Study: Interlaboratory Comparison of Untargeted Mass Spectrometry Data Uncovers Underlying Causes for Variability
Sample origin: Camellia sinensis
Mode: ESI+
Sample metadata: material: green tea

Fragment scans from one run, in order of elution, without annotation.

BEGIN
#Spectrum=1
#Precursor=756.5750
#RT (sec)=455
Ion m/z | Int.
184.0733 | 10000
185.0755 | 488
END

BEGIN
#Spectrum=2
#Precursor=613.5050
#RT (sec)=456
Ion m/z | Int.
95.0862 | 978
109.1020 | 982
135.1186 | 692
149.1339 | 737
161.1335 | 853
175.1477 | 747
241.1930 | 918
243.2118 | 881
259.2079 | 2511
260.2094 | 649
261.2202 | 3213
317.2495 | 821
333.2420 | 2682
334.2443 | 773
335.2578 | 9060
336.2603 | 2269
337.2731 | 4119
338.2780 | 1129
489.3582 | 865
503.3725 | 1044
517.3809 | 708
521.4348 | 2258
522.4410 | 1092
539.4486 | 1541
543.4035 | 961
595.4715 | 10000
596.4747 | 3969
597.4811 | 1079
END

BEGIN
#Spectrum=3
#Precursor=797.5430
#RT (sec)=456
Ion m/z | Int.
184.0739 | 5689
519.2927 | 10000
END

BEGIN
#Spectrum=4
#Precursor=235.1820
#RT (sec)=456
Ion m/z | Int.
81.0691 | 345
95.0855 | 605
119.0503 | 390
119.0905 | 448
123.1203 | 350
134.8942 | 435
135.1165 | 560
136.9294 | 374
136.9391 | 402
138.0655 | 1186
145.1087 | 346
152.9033 | 354
153.0268 | 368
154.9036 | 2963
156.9025 | 385
174.9054 | 372
175.9198 | 399
177.0580 | 439
177.9197 | 2426
179.1067 | 9652
179.9002 | 693
180.1003 | 438
180.1095 | 1637
193.9238 | 385
195.0890 | 2823
195.9313 | 10000
196.0918 | 825
197.9283 | 4311
END

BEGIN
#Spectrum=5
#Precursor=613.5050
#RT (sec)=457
Ion m/z | Int.
81.0708 | 917
95.0863 | 1062
109.1028 | 1102
123.1175 | 959
133.1014 | 954
135.1180 | 1167
147.1176 | 1255
161.1328 | 825
241.1994 | 1438
243.2093 | 763
259.2065 | 3664
261.2214 | 4492
262.2271 | 890
309.2408 | 777
317.2501 | 838
333.2426 | 3312
335.2582 | 9612
336.2590 | 1749
337.2736 | 3992
338.2758 | 1319
489.3597 | 947
503.3737 | 1302
521.4346 | 2884
539.4509 | 1386
543.4075 | 757
595.4722 | 10000
596.4744 | 3861
597.4732 | 1181
END

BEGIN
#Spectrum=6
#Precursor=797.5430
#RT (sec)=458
Ion m/z | Int.
519.2902 | 10000
END

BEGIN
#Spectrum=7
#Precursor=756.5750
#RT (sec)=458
Ion m/z | Int.
184.0734 | 10000
185.0757 | 629
END

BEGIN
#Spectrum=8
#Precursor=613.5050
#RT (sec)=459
Ion m/z | Int.
81.0712 | 1065
95.0866 | 1034
109.1018 | 1170
121.1004 | 919
123.1177 | 1079
135.1168 | 1206
149.1335 | 1020
161.1324 | 910
163.1460 | 1055
241.1931 | 1132
259.2061 | 3540
261.2200 | 4835
262.2248 | 1231
333.2430 | 3764
335.2567 | 9421
336.2601 | 2469
337.2724 | 5181
338.2746 | 1217
489.3567 | 1141
503.3771 | 1628
521.4356 | 2268
522.4374 | 965
529.3799 | 949
531.3969 | 830
539.4520 | 1249
543.4033 | 1384
595.4724 | 10000
596.4758 | 4493
END

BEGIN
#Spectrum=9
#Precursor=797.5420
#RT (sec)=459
Ion m/z | Int.
184.0757 | 4193
519.2968 | 10000
END

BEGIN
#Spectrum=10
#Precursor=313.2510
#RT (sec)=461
Ion m/z | Int.
81.0699 | 778
83.0845 | 1088
85.0985 | 611
95.0870 | 1468
97.1029 | 1397
106.0865 | 508
109.1087 | 526
119.0820 | 572
121.0642 | 381
135.1129 | 365
136.9318 | 9694
187.1130 | 1293
192.8205 | 413
198.1190 | 460
216.8970 | 862
219.1541 | 548
234.9104 | 10000
239.2307 | 797
240.2517 | 611
249.1570 | 786
251.0512 | 405
252.9157 | 540
257.2467 | 643
268.2609 | 454
273.1155 | 405
277.2087 | 691
295.2569 | 365
297.2306 | 404
END

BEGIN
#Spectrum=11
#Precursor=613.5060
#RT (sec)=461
Ion m/z | Int.
109.1003 | 815
123.1179 | 731
147.1191 | 731
149.1317 | 882
159.1181 | 738
173.1328 | 725
241.1975 | 1178
243.2097 | 827
259.2062 | 2797
261.2212 | 4033
262.2227 | 1038
263.2364 | 749
333.2433 | 3865
335.2573 | 10000
336.2603 | 1982
337.2723 | 4753
338.2758 | 1136
489.3563 | 1235
503.3723 | 1194
505.3839 | 676
517.3875 | 856
521.4357 | 1740
522.4387 | 762
539.4463 | 1773
543.4039 | 1101
595.4716 | 9643
596.4777 | 3775
597.4791 | 999
END

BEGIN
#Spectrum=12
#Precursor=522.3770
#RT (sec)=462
Ion m/z | Int.
104.1074 | 7057
105.1115 | 466
184.0734 | 10000
185.0763 | 761
258.1127 | 202
339.2897 | 208
504.3452 | 2641
505.3483 | 853
END

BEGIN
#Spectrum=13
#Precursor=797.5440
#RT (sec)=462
Ion m/z | Int.
184.0708 | 3795
519.2912 | 10000
END

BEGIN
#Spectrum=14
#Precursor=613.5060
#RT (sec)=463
Ion m/z | Int.
95.0858 | 1064
109.1013 | 1366
121.1019 | 1037
123.1193 | 1240
135.1181 | 898
149.1319 | 791
161.1323 | 1074
259.2082 | 3729
261.2210 | 4457
262.2259 | 956
263.2363 | 1224
317.2454 | 886
333.2421 | 3334
334.2444 | 720
335.2582 | 9520
336.2607 | 2624
337.2728 | 5080
338.2748 | 1794
489.3570 | 836
503.3717 | 1456
517.3888 | 945
521.4358 | 2310
522.4427 | 1105
539.4433 | 1674
540.4483 | 987
543.4036 | 1319
595.4709 | 10000
596.4746 | 4491
END

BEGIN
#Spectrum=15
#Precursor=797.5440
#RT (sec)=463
Ion m/z | Int.
519.2967 | 10000
END

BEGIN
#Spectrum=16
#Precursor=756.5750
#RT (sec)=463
Ion m/z | Int.
184.0736 | 10000
185.0775 | 421
END

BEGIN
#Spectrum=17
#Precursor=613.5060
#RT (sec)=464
Ion m/z | Int.
109.1023 | 1041
121.1026 | 885
123.1169 | 786
135.1172 | 773
147.1163 | 926
159.1202 | 775
161.1332 | 972
173.1336 | 1021
241.1957 | 1025
259.2066 | 3041
261.2211 | 5300
262.2255 | 1111
263.2355 | 849
317.2473 | 831
333.2401 | 3690
335.2587 | 8130
336.2620 | 2499
337.2719 | 5176
338.2769 | 903
503.3744 | 1411
521.4331 | 2426
529.3849 | 892
539.4426 | 1727
540.4469 | 763
543.4032 | 1085
595.4720 | 10000
596.4743 | 4172
597.4796 | 1181
END

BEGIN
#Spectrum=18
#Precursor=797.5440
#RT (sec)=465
Ion m/z | Int.
519.2908 | 10000
END

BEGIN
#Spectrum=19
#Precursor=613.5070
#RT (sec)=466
Ion m/z | Int.
95.0864 | 938
109.1005 | 1262
121.1017 | 843
123.1180 | 1064
135.1177 | 1073
147.1180 | 1103
159.1187 | 833
161.1335 | 1298
241.1894 | 1565
243.2128 | 799
259.2065 | 2713
261.2211 | 5119
262.2256 | 1182
333.2428 | 3146
335.2577 | 10000
336.2595 | 2188
337.2731 | 5390
489.3553 | 915
521.4368 | 2417
522.4426 | 961
529.3881 | 783
531.4116 | 846
539.4394 | 1600
540.4451 | 847
543.4056 | 1384
595.4706 | 9512
596.4758 | 4548
597.4750 | 965
END

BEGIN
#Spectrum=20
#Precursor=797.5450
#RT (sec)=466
Ion m/z | Int.
519.2946 | 10000
END

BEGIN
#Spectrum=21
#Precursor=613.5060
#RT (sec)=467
Ion m/z | Int.
95.0854 | 1131
109.1014 | 1047
123.1166 | 884
133.1043 | 763
135.1164 | 1053
147.1184 | 859
149.1315 | 765
161.1336 | 896
163.1488 | 925
241.1936 | 1147
259.2061 | 3802
261.2208 | 4503
262.2242 | 857
263.2354 | 1160
317.2477 | 776
333.2419 | 3140
334.2458 | 839
335.2580 | 9536
336.2604 | 3005
337.2736 | 4751
338.2757 | 1266
489.3522 | 981
503.3713 | 1400
521.4354 | 3239
539.4456 | 1793
543.4055 | 1382
595.4710 | 10000
596.4744 | 4952
END

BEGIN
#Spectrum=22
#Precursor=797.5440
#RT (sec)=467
Ion m/z | Int.
184.0732 | 4201
519.2910 | 10000
520.2960 | 3595
END

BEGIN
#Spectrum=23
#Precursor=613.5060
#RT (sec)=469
Ion m/z | Int.
109.1011 | 960
123.1176 | 747
135.1164 | 985
147.1181 | 898
159.1175 | 887
161.1337 | 966
243.2101 | 939
259.2052 | 3043
260.2088 | 962
261.2211 | 4935
262.2259 | 768
279.2276 | 723
333.2414 | 2853
335.2581 | 10000
336.2610 | 1944
337.2732 | 4788
338.2769 | 1137
489.3623 | 934
503.3735 | 1350
517.3853 | 955
521.4373 | 2067
522.4380 | 755
529.3901 | 739
539.4462 | 1581
543.4028 | 877
595.4714 | 9549
596.4752 | 4441
597.4748 | 1082
END

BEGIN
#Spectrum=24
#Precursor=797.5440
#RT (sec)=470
Ion m/z | Int.
519.2933 | 10000
END

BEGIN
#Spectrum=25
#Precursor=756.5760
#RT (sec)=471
Ion m/z | Int.
184.0735 | 10000
185.0773 | 513
END

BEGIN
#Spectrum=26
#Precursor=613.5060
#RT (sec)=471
Ion m/z | Int.
95.0858 | 1086
109.1019 | 1194
135.1167 | 937
161.1321 | 791
163.1475 | 848
241.1953 | 1280
243.2107 | 782
259.2054 | 3358
261.2213 | 3944
262.2253 | 712
333.2419 | 3860
334.2477 | 784
335.2578 | 8447
336.2634 | 2181
337.2727 | 4297
338.2779 | 1249
489.3582 | 954
503.3785 | 882
517.3860 | 768
521.4350 | 2520
522.4363 | 780
529.3911 | 827
539.4435 | 1511
540.4524 | 989
543.4061 | 1034
595.4713 | 10000
596.4755 | 3941
597.4766 | 904
END

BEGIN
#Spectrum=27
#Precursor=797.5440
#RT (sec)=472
Ion m/z | Int.
519.2907 | 10000
END

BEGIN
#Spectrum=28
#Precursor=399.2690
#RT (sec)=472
Ion m/z | Int.
57.0694 | 569
83.0863 | 1267
98.9845 | 369
101.0970 | 2478
102.0996 | 241
125.0011 | 333
143.0119 | 1057
199.0734 | 10000
200.0767 | 734
225.0857 | 214
299.1624 | 5259
300.1653 | 800
357.1475 | 336
358.1503 | 219
END

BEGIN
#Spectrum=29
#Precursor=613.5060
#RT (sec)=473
Ion m/z | Int.
109.1021 | 793
123.1167 | 854
133.1008 | 807
135.1160 | 1040
147.1169 | 912
161.1329 | 901
241.1968 | 793
259.2055 | 3644
261.2206 | 4221
262.2241 | 959
263.2341 | 772
333.2414 | 3760
334.2466 | 852
335.2578 | 9649
336.2614 | 2075
337.2734 | 5306
338.2746 | 1229
503.3716 | 1064
517.3836 | 872
521.4332 | 2140
522.4403 | 1324
529.3885 | 901
531.4020 | 848
539.4452 | 1737
543.4045 | 1121
595.4714 | 10000
596.4738 | 4030
597.4824 | 1031
END

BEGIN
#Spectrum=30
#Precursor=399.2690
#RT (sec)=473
Ion m/z | Int.
55.0524 | 211
57.0702 | 352
83.0866 | 1395
98.9852 | 259
101.0966 | 2024
143.0116 | 1139
199.0740 | 10000
200.0767 | 731
225.0860 | 222
243.1009 | 409
299.1630 | 5527
300.1649 | 753
357.1457 | 505
358.1497 | 327
END

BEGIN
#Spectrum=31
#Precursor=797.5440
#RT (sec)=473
Ion m/z | Int.
519.2889 | 10000
END

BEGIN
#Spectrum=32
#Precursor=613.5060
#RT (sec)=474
Ion m/z | Int.
95.0867 | 779
109.1022 | 1369
123.1169 | 1070
135.1175 | 838
147.1181 | 817
149.1333 | 752
161.1340 | 976
241.1923 | 1466
259.2057 | 3041
260.2073 | 749
261.2207 | 4910
262.2247 | 1316
263.2358 | 729
333.2421 | 3231
335.2576 | 10000
336.2616 | 2141
337.2731 | 5359
338.2772 | 1237
489.3568 | 1261
503.3760 | 1716
517.3885 | 770
521.4351 | 2421
522.4357 | 1101
539.4437 | 1661
543.4000 | 925
595.4730 | 8821
596.4767 | 4072
597.4754 | 705
END

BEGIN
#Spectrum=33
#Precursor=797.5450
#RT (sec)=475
Ion m/z | Int.
519.2953 | 10000
END

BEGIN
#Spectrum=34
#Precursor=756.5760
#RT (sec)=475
Ion m/z | Int.
184.0741 | 10000
185.0772 | 516
END

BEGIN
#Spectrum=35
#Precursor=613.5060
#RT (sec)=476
Ion m/z | Int.
95.0854 | 1040
109.1018 | 845
135.1170 | 928
147.1177 | 1116
149.1331 | 905
161.1331 | 1129
241.1964 | 957
243.2113 | 874
259.2060 | 3698
261.2210 | 5654
262.2260 | 1033
263.2361 | 942
317.2448 | 771
333.2440 | 3183
335.2584 | 10000
336.2633 | 2380
337.2723 | 5003
338.2788 | 1396
489.3586 | 757
503.3703 | 1187
517.3918 | 1047
521.4337 | 2947
531.4114 | 794
539.4447 | 1575
543.4053 | 1081
595.4711 | 9432
596.4758 | 4080
597.4802 | 937
END

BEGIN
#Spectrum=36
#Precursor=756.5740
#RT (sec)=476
Ion m/z | Int.
184.0741 | 10000
185.0774 | 657
335.2598 | 289
END

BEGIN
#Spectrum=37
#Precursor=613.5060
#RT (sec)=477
Ion m/z | Int.
81.0703 | 854
95.0864 | 975
109.1017 | 1193
123.1177 | 1092
147.1171 | 771
149.1336 | 814
161.1341 | 1183
173.1339 | 737
241.1942 | 971
243.2103 | 801
259.2064 | 2959
261.2209 | 4284
262.2247 | 1134
333.2418 | 3861
335.2582 | 10000
336.2607 | 2601
337.2732 | 5406
338.2778 | 1007
489.3539 | 843
503.3698 | 1440
521.4338 | 2206
522.4359 | 1343
529.3881 | 1301
539.4403 | 1496
543.4061 | 1249
595.4690 | 9380
596.4744 | 4933
597.4774 | 868
END

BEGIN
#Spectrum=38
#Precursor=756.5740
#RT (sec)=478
Ion m/z | Int.
184.0739 | 10000
185.0776 | 544
335.2574 | 239
END

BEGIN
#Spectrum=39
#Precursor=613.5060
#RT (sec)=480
Ion m/z | Int.
95.0855 | 963
123.1167 | 792
135.1175 | 841
147.1178 | 830
149.1335 | 948
241.1930 | 1286
243.2105 | 817
259.2058 | 3312
261.2216 | 4237
262.2223 | 827
333.2424 | 3392
334.2465 | 941
335.2575 | 8850
336.2609 | 2228
337.2729 | 4718
338.2766 | 1259
489.3584 | 931
503.3749 | 1458
517.3889 | 833
521.4352 | 2141
522.4377 | 869
529.3896 | 912
539.4421 | 1680
540.4528 | 772
543.4011 | 1032
595.4713 | 10000
596.4772 | 4178
597.4818 | 1239
END

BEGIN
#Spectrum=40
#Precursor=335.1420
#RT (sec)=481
Ion m/z | Int.
67.0554 | 2573
69.0715 | 2238
79.0548 | 2248
81.0707 | 10000
83.0870 | 1860
93.0699 | 3083
95.0862 | 9651
97.1025 | 1585
105.0715 | 1429
107.0867 | 2545
109.1023 | 6810
119.0871 | 3287
121.1022 | 5835
123.1157 | 3508
133.1031 | 2654
135.1177 | 3773
145.1016 | 2146
147.1147 | 1506
149.1300 | 3854
159.1152 | 2276
161.1336 | 3570
173.1354 | 2209
234.8725 | 2386
243.2129 | 1377
252.8821 | 8548
254.8756 | 3966
261.2225 | 5377
317.2483 | 1383
END

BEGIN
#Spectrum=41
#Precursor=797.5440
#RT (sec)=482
Ion m/z | Int.
519.2925 | 10000
END

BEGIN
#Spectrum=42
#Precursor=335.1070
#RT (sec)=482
Ion m/z | Int.
67.0545 | 3572
69.0707 | 1969
79.0547 | 1387
81.0702 | 4946
83.0871 | 1508
93.0689 | 2751
95.0861 | 7989
97.1017 | 1284
107.0851 | 2689
109.1021 | 4841
119.0853 | 1184
121.1010 | 2999
123.1154 | 2884
131.0841 | 1928
133.1036 | 1484
135.1160 | 4263
137.1313 | 2226
145.1019 | 1351
149.1342 | 2160
159.1170 | 1296
163.1467 | 1510
175.1481 | 1175
234.8677 | 1998
243.2122 | 1941
252.8795 | 10000
254.8760 | 3280
261.2213 | 3240
317.2502 | 1929
END

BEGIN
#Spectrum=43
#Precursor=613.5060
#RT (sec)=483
Ion m/z | Int.
109.1019 | 1127
123.1178 | 835
133.1031 | 767
135.1184 | 882
147.1183 | 877
149.1332 | 805
161.1331 | 1020
241.1946 | 1145
243.2118 | 797
259.2064 | 3107
261.2219 | 4133
262.2263 | 765
317.2452 | 778
333.2423 | 3624
334.2440 | 917
335.2585 | 10000
336.2610 | 2399
337.2741 | 5296
338.2749 | 1185
489.3564 | 915
503.3747 | 1279
521.4366 | 2319
522.4398 | 1197
531.4058 | 796
539.4436 | 1407
543.4028 | 1311
595.4728 | 9558
596.4751 | 4486
END

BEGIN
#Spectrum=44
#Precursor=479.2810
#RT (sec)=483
Ion m/z | Int.
155.0110 | 1209
237.2206 | 767
311.2596 | 10000
313.2128 | 452
369.1876 | 406
441.2995 | 3512
442.3028 | 657
447.2505 | 2044
END

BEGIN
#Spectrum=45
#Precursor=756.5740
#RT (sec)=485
Ion m/z | Int.
184.0737 | 10000
185.0759 | 396
335.2577 | 228
END

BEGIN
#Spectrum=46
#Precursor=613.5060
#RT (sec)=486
Ion m/z | Int.
95.0857 | 938
109.1019 | 1261
121.1022 | 797
123.1172 | 931
135.1185 | 976
147.1181 | 908
149.1324 | 771
161.1332 | 977
173.1336 | 832
241.1941 | 1027
243.2103 | 781
259.2060 | 3644
261.2210 | 4260
262.2238 | 1000
333.2422 | 3174
335.2580 | 10000
336.2609 | 2302
337.2727 | 5467
338.2747 | 1279
489.3573 | 781
503.3707 | 1312
521.4345 | 2137
522.4421 | 1056
529.3912 | 945
539.4437 | 1704
543.3995 | 1159
595.4699 | 8503
596.4759 | 4398
END

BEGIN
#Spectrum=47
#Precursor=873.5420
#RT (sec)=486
Ion m/z | Int.
109.1001 | 271
121.1020 | 262
135.1170 | 308
147.1166 | 299
161.1327 | 314
173.1310 | 237
241.1924 | 225
243.2086 | 498
259.2073 | 1003
260.2088 | 333
261.2201 | 1537
262.2224 | 342
263.2351 | 254
317.2449 | 372
333.2419 | 849
334.2462 | 423
335.2579 | 10000
336.2614 | 2549
337.2726 | 1825
338.2744 | 504
521.4333 | 528
539.4431 | 316
595.4708 | 2542
596.4745 | 1105
597.4777 | 263
613.4821 | 7744
614.4854 | 3450
615.4868 | 665
END

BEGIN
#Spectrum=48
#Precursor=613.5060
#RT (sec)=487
Ion m/z | Int.
81.0703 | 875
95.0853 | 937
109.1028 | 867
123.1178 | 1042
147.1179 | 1033
161.1320 | 946
241.1925 | 1268
243.2119 | 790
259.2062 | 2965
261.2219 | 4459
262.2282 | 783
263.2361 | 779
333.2408 | 3203
334.2471 | 789
335.2578 | 10000
336.2605 | 1726
337.2732 | 5014
338.2760 | 1186
489.3564 | 1209
503.3743 | 1256
517.3876 | 797
521.4360 | 2784
522.4357 | 922
539.4450 | 1375
543.4021 | 1149
595.4702 | 9933
596.4733 | 4232
597.4787 | 869
END

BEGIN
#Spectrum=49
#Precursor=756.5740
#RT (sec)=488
Ion m/z | Int.
184.0743 | 10000
185.0750 | 586
335.2574 | 267
END

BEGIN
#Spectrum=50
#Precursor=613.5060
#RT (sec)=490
Ion m/z | Int.
95.0863 | 928
109.1018 | 981
121.1023 | 984
123.1172 | 937
135.1179 | 1134
149.1333 | 826
241.1942 | 1194
259.2061 | 3544
261.2214 | 4407
262.2242 | 1015
263.2357 | 864
317.2478 | 869
333.2427 | 3220
334.2460 | 859
335.2576 | 10000
336.2603 | 2231
337.2731 | 5384
338.2772 | 1559
489.3590 | 768
503.3714 | 1506
521.4334 | 2676
522.4374 | 928
531.4039 | 769
539.4430 | 1730
543.4051 | 1038
595.4707 | 9812
596.4760 | 4737
597.4767 | 813
END

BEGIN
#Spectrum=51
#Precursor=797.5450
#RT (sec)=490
Ion m/z | Int.
519.2915 | 10000
END
